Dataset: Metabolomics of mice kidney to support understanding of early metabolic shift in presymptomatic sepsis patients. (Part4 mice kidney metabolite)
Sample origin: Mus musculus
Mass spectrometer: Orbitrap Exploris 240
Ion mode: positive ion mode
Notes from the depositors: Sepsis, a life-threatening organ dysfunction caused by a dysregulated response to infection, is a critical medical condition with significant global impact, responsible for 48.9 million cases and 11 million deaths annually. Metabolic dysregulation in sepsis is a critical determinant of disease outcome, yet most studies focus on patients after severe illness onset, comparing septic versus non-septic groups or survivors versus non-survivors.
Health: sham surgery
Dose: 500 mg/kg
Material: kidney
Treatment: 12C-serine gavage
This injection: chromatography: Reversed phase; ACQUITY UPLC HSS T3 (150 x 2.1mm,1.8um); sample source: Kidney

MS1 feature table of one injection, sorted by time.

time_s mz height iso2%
456 879.156 6.2e5 -
457 878.652 1.6e6 -
457 203.128 1.3e6 -
457 238.179 4.8e5 -
458 483.304 8.4e5 -
458 181.122 8.1e5 -
459 381.254 1.2e6 -
460 205.143 1.6e6 -
460 820.455 1.1e6 -
460 820.654 9.8e5 -
460 186.149 5.9e5 -
460 236.113 2.8e5 -
460 337.116 8.6e5 -
460 315.134 7.3e5 -
460 144.138 6.1e5 -
460 241.141 5.4e5 -
460 169.122 2.5e5 -
460 314.850 2.4e5 -
461 708.422 1.2e6 -
461 384.296 1.1e6 -
461 367.269 8.8e5 -
461 163.075 7.7e5 -
462 331.248 3.5e5 -
462 107.070 3.2e5 -
462 239.149 2.4e5 -
462 226.952 2.6e5 -
463 217.122 1.7e6 -
463 259.238 1.4e6 -
463 381.298 2.6e5 -
464 299.062 1.5e6 -
464 495.224 1.2e6 -
464 378.213 1.2e6 -
465 113.060 5.8e5 -
465 891.152 5.7e5 -
466 298.178 1.7e6 -
466 810.872 1.7e6 -
466 891.360 1.7e6 -
466 243.195 1.5e6 -
466 149.023 1.3e6 -
466 177.055 1.1e6 -
